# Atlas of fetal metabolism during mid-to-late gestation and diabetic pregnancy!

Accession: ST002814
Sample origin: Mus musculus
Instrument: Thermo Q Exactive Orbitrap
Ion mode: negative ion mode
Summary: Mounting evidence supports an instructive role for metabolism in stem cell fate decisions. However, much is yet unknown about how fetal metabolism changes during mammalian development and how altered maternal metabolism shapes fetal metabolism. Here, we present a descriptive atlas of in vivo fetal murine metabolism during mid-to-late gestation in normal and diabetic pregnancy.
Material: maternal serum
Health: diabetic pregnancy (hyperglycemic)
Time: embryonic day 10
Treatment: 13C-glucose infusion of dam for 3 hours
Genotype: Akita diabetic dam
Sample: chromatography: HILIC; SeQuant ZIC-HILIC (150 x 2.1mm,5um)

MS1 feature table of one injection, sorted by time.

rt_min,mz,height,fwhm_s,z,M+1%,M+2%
18.43,272.9206,2.8e4,302,-,-,-
18.43,442.8283,2.3e4,144,-,-,-
18.43,400.8663,2.0e4,101,-,-,-
18.48,334.8944,4.4e4,237,-,-,-
18.48,310.8843,1.6e4,119,-,-,-
18.55,536.7805,2.6e4,196,1,31,-
18.60,294.9023,8.1e4,265,-,-,-
18.60,266.9281,3.9e4,286,-,-,-
18.60,182.9475,3.1e4,40,-,-,-
18.60,476.8149,2.6e4,126,-,-,-
18.67,122.9660,4.3e5,310,-,-,-
18.67,228.9306,2.3e5,306,-,-,-
18.67,182.9868,7.9e4,18,-,-,-
18.67,182.9550,6.7e4,43,-,-,-
18.67,300.9156,2.4e4,282,-,-,-
18.67,78.9575,2.0e4,318,-,-,-
18.67,182.9441,2.0e4,18,-,-,-
18.73,200.9560,1.0e5,286,-,-,-
18.78,184.9341,2.7e4,97,-,-,-
18.78,264.9073,2.2e4,209,-,-,-
18.78,430.8167,2.1e4,227,-,-,-
18.78,103.9973,2.0e4,307,-,-,-
18.78,184.8945,1.7e4,22,-,-,-
18.85,183.0302,5.8e4,43,-,-,-
18.85,184.9316,3.2e4,51,-,-,-
18.97,184.9657,1.7e5,317,-,-,-
18.97,206.9485,1.3e5,306,-,-,-
18.97,312.9130,3.5e4,299,-,-,-
18.97,320.8894,2.8e4,279,-,-,-
19.03,183.0274,8.2e4,29,-,-,-
19.03,182.9925,5.2e4,43,-,-,-
19.03,146.9644,1.7e4,129,-,-,-
19.21,260.9224,2.7e4,275,-,-,-
19.21,342.8713,2.6e4,265,-,-,-
19.27,224.9145,3.3e4,292,-,-,-
19.33,182.9794,2.8e4,33,-,-,-
19.33,184.8945,2.4e4,51,-,-,-
19.33,171.9587,2.3e4,258,-,-,-
19.39,116.9269,8.9e4,283,-,-,-
19.39,460.8407,2.6e4,275,-,-,-
19.45,182.9457,3.1e4,32,-,-,-
19.50,182.9374,7.3e4,26,-,-,-
19.50,182.9545,7.2e4,87,-,-,-
19.50,182.9558,7.1e4,47,-,-,-
19.50,184.9886,2.9e4,68,-,-,-
19.50,256.9012,2.8e4,286,-,-,-
19.57,182.9301,8.7e4,29,-,-,-
19.57,438.8589,1.7e4,278,-,-,-
19.69,101.0592,3.4e5,18,-,-,-
19.69,336.8665,8.2e4,288,-,-,-
19.75,158.9424,4.1e4,292,-,-,-
19.87,182.8983,8.4e4,29,-,-,-
19.87,118.9499,2.8e4,289,-,-,-
19.87,514.7988,1.5e4,305,-,-,-
19.93,183.0291,9.5e4,25,-,-,-
19.93,154.9457,4.0e4,130,-,-,-
19.98,120.9707,2.3e5,355,-,-,-
19.98,166.9558,1.2e5,310,-,-,-
20.05,376.8589,8.2e4,278,1,16,-
20.16,182.9370,9.2e4,21,-,-,-
20.16,174.9456,1.6e4,312,-,-,-
20.22,354.8770,1.4e5,278,-,-,-
20.28,182.9544,7.1e4,74,-,-,-
20.28,182.8992,5.8e4,28,-,-,-
20.28,520.8066,3.3e4,277,-,-,-
20.28,182.9812,2.6e4,32,-,-,-
20.34,183.0296,7.6e4,14,-,-,-
20.34,330.9205,3.7e4,255,-,-,-
20.34,182.9959,3.3e4,73,-,-,-
20.40,101.0592,3.4e5,31,-,-,-
20.40,182.9870,8.0e4,28,-,-,-
20.40,154.9457,4.0e4,84,-,-,-
20.40,315.8839,3.7e4,277,-,-,-
20.40,94.9692,2.0e4,164,-,-,-
20.40,333.8947,1.7e4,256,-,-,-
20.46,316.8816,2.1e4,231,-,-,-
20.46,547.9527,1.5e4,248,-,-,-
20.52,294.9103,7.2e4,278,-,-,-
20.57,178.9740,3.9e4,293,-,-,-
20.57,436.8241,3.4e4,288,-,-,-
20.57,184.9884,3.3e4,39,-,-,-
20.57,355.8766,2.5e4,274,-,-,-
20.57,372.9131,1.9e4,241,-,-,-
20.63,354.9019,2.4e4,256,-,-,-
20.63,386.8453,1.7e4,258,-,-,-
20.63,94.9695,1.7e4,48,-,-,-
20.86,314.8846,2.1e5,280,-,-,-
20.86,182.8963,1.1e5,41,-,-,-
20.86,276.9002,4.2e4,275,-,-,-
20.86,184.8922,3.6e4,45,-,-,-
20.86,492.8333,2.0e4,225,-,-,-
20.86,566.8379,1.7e4,225,-,-,-
20.98,194.9509,2.1e5,282,-,-,-
20.98,160.9632,4.3e4,286,-,-,-
20.98,182.9464,2.9e4,45,-,-,-
20.98,525.9708,1.8e4,241,-,-,-
20.98,105.0362,1.7e4,341,-,-,-
21.03,182.9301,6.9e4,139,-,-,-
21.03,182.9422,1.6e4,42,-,-,-
21.09,183.0273,1.0e5,118,-,-,-
21.09,182.9558,6.5e4,38,-,-,-
21.21,182.8981,9.8e4,14,-,-,-
21.21,184.9885,3.3e4,24,-,-,-
21.21,256.9148,2.3e4,267,-,-,-
21.21,96.9585,2.0e4,285,-,-,-
21.21,378.8567,1.5e4,243,-,-,-
21.21,630.7762,1.5e4,228,-,-,-
21.27,254.9180,3.2e5,278,-,-,-
21.27,416.8306,2.2e4,231,-,-,-
21.38,352.8944,2.3e4,246,-,-,-
21.44,182.9349,9.9e4,28,-,-,-
21.44,182.9875,8.9e4,21,-,-,-
21.44,184.9326,3.3e4,140,-,-,-
21.44,94.9683,2.1e4,76,-,-,-
21.44,526.8456,1.9e4,234,-,-,-
21.49,232.9359,2.5e4,249,-,-,-
21.55,276.9248,3.6e4,239,-,-,-
21.55,182.9788,3.2e4,17,-,-,-
21.55,95.0033,2.1e4,59,-,-,-
21.67,101.0592,3.5e5,17,-,-,-
21.73,182.9907,9.3e4,14,-,-,-
21.73,182.9375,8.5e4,21,-,-,-
21.73,288.0692,2.0e4,228,-,-,-
21.78,234.9437,5.2e4,286,-,-,-
21.78,252.9434,3.7e4,253,-,-,-
21.78,194.9631,3.1e4,264,-,-,-
21.84,447.9942,2.0e4,249,-,-,-
21.84,184.8948,1.8e4,31,-,-,-
21.90,182.8989,5.4e4,38,-,-,-
21.90,232.9483,4.4e4,239,-,-,-
21.90,492.8582,2.3e4,206,-,-,-
21.96,134.9839,9.8e4,289,-,-,-
21.96,154.9706,7.2e4,250,-,-,-
21.96,254.9297,3.6e4,257,-,-,-
21.96,370.8922,2.8e4,217,-,-,-
22.02,183.0275,8.2e4,17,-,-,-
22.02,179.0544,2.8e4,283,-,-,-
22.02,198.9163,1.7e4,220,-,-,-
22.07,154.9582,1.1e5,271,-,-,-
22.07,430.8715,2.0e4,243,-,-,-
22.07,272.9286,1.6e4,239,-,-,-
22.13,250.9466,5.0e5,263,-,-,-
22.13,172.9688,4.4e5,281,-,-,-
22.13,176.9344,6.1e4,231,-,-,-
22.13,251.9461,5.4e4,256,-,-,-
22.13,176.9404,3.1e4,275,-,-,-
22.13,124.0388,2.6e4,387,-,-,-
22.13,174.9659,1.7e4,260,-,-,-
22.19,328.9236,3.6e5,266,1,15,-
22.19,332.8949,9.3e4,266,-,-,-
22.19,292.9152,3.8e4,235,-,-,-
22.19,255.9176,3.8e4,271,-,-,-
22.19,407.9001,3.2e4,237,-,-,-
22.19,173.9685,2.6e4,253,-,-,-
22.19,136.9605,1.7e4,282,-,-,-
22.25,109.0391,3.6e4,96,-,-,-
22.25,448.8690,1.9e4,213,-,-,-
22.36,198.9481,3.4e4,253,-,-,-
22.36,414.8815,1.6e4,214,-,-,-
22.42,183.0303,4.5e4,31,-,-,-
22.42,136.0500,2.0e4,97,-,-,-
22.42,125.0340,1.8e4,131,-,-,-
22.54,182.9871,8.3e4,17,-,-,-
22.54,243.9794,3.8e4,291,-,-,-
22.65,182.9298,6.6e4,24,-,-,-
22.65,114.9500,4.6e4,235,-,-,-
22.65,112.9343,2.2e4,117,-,-,-
22.71,182.9375,9.2e4,47,-,-,-
22.71,162.9590,8.2e4,299,-,-,-
22.71,272.0177,4.7e4,284,-,-,-
22.71,106.0395,3.8e4,89,-,-,-
22.71,83.0235,2.7e4,58,-,-,-
22.71,121.0391,1.8e4,190,-,-,-
22.71,355.9995,1.7e4,44,-,-,-
22.76,392.8616,7.8e4,251,1,25,20
22.76,316.0435,2.0e4,269,-,-,-
22.82,312.0099,7.3e4,255,-,-,-
22.82,414.8432,7.0e4,262,1,24,15
22.82,134.9715,6.8e4,265,-,-,-
22.82,182.9298,6.7e4,80,-,-,-
22.82,290.0282,6.6e4,269,-,-,-
22.82,377.9813,3.0e4,34,-,-,-
22.82,498.8241,2.8e4,252,-,-,-
22.82,408.8989,1.7e4,222,-,-,-
22.87,406.9006,1.5e5,244,-,-,-
22.87,184.9858,4.3e4,72,-,-,-
22.87,264.1595,3.7e4,27,-,-,-
22.87,234.9313,2.6e4,34,-,-,-
22.87,156.9535,2.5e4,41,-,-,-
22.87,300.9023,1.6e4,27,-,-,-
22.87,207.0106,1.6e4,17,-,-,-
22.93,311.1675,2.0e5,23,1,18,-
22.93,325.1828,1.8e5,23,1,21,-
22.93,235.1202,1.2e5,20,1,17,-
22.93,154.9457,8.4e4,44,-,-,-
22.93,297.1517,8.4e4,20,1,19,-
22.93,292.1908,7.1e4,20,1,22,-
22.93,339.1982,5.3e4,23,1,25,-
22.93,194.9387,4.9e4,58,-,-,-
22.93,221.1533,4.4e4,20,-,-,-
